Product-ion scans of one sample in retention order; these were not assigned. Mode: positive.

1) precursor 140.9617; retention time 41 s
m_z: [55.946, 58.998, 77.009, 82.014, 100.025, 118.036]
abundance: [70, 582, 227, 1000, 973, 107]

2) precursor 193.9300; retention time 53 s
m_z: [58.065, 60.045, 72.937, 84.017, 105.001, 107.050, 135.045, 170.915, 188.926, 193.931]
abundance: [562, 47, 47, 59, 45, 314, 1000, 251, 148, 49]

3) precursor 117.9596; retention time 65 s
m_z: [58.065, 59.073, 76.933]
abundance: [1000, 635, 44]

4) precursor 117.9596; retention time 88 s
m_z: [58.065, 59.073, 76.933]
abundance: [1000, 614, 56]

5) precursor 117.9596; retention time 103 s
m_z: [58.065, 59.073, 76.933]
abundance: [1000, 618, 60]

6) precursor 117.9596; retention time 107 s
m_z: [58.065, 59.073, 76.933]
abundance: [1000, 628, 62]

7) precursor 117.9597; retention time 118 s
m_z: [58.065, 59.073, 76.933]
abundance: [1000, 628, 62]

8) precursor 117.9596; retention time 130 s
m_z: [58.065, 59.073, 76.933]
abundance: [1000, 638, 62]

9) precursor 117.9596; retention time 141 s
m_z: [58.065, 59.073, 76.933]
abundance: [1000, 632, 55]

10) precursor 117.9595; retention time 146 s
m_z: [58.065, 59.073, 76.933]
abundance: [1000, 612, 54]

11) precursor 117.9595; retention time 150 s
m_z: [58.065, 59.073, 76.933]
abundance: [1000, 631, 50]

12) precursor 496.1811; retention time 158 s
m_z: [137.024, 163.040, 165.056, 272.130, 298.110, 300.125, 316.120, 478.177]
abundance: [68, 85, 156, 1000, 348, 168, 247, 61]

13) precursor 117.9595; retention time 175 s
m_z: [58.065, 59.073, 76.933]
abundance: [1000, 627, 41]

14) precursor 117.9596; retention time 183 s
m_z: [58.065, 59.073, 76.933]
abundance: [1000, 644, 50]

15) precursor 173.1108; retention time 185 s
m_z: [55.934, 71.929, 72.937, 73.945, 90.947, 96.961, 105.934, 113.963, 128.951]
abundance: [1000, 49, 220, 76, 158, 64, 51, 50, 94]

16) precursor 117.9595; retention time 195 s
m_z: [58.065, 59.073, 76.933]
abundance: [1000, 646, 44]

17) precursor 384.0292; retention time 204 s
m_z: [103.054, 119.050, 131.049, 147.044, 149.060, 181.967, 182.974, 186.101, 191.988, 199.977, 203.987, 218.974, 219.981, 221.997, 227.001, 236.984, 237.992, 254.992, 293.997, 381.133]
abundance: [666, 55, 1000, 955, 256, 42, 42, 41, 46, 82, 255, 200, 96, 169, 56, 119, 74, 41, 57, 45]

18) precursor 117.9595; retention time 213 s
m_z: [58.065, 59.073, 76.933]
abundance: [1000, 632, 44]

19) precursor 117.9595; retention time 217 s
m_z: [58.065, 59.073, 76.933]
abundance: [1000, 643, 42]

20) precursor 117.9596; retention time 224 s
m_z: [58.065, 59.073, 76.933]
abundance: [1000, 647, 41]

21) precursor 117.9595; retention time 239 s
m_z: [58.065, 59.073]
abundance: [1000, 633]

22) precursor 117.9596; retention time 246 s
m_z: [58.065, 59.073]
abundance: [1000, 645]

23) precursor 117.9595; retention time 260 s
m_z: [58.065, 59.073]
abundance: [1000, 617]

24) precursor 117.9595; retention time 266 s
m_z: [58.065, 59.073]
abundance: [1000, 635]

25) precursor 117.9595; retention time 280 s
m_z: [58.065, 59.073]
abundance: [1000, 637]

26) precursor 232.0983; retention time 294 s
m_z: [70.065, 107.049, 135.044, 177.078, 178.086, 232.098]
abundance: [180, 49, 47, 874, 1000, 42]

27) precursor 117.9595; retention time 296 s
m_z: [58.065, 59.073]
abundance: [1000, 633]

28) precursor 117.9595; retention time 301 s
m_z: [58.065, 59.073]
abundance: [1000, 622]

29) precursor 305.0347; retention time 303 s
m_z: [68.942, 194.974, 212.985, 217.990]
abundance: [43, 1000, 187, 278]

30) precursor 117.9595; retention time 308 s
m_z: [58.065, 59.073]
abundance: [1000, 628]

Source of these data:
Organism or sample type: Piper
MS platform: Orbitrap ID-X
Study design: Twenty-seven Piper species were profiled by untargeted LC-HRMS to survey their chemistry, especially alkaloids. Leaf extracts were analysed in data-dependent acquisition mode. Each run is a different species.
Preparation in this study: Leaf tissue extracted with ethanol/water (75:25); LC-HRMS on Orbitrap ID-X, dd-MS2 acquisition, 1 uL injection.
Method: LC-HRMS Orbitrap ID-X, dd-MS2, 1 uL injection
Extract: ethanol/water 75:25
Material: leaf
Project: Piper Plants LC-HRMS Screening
Tags: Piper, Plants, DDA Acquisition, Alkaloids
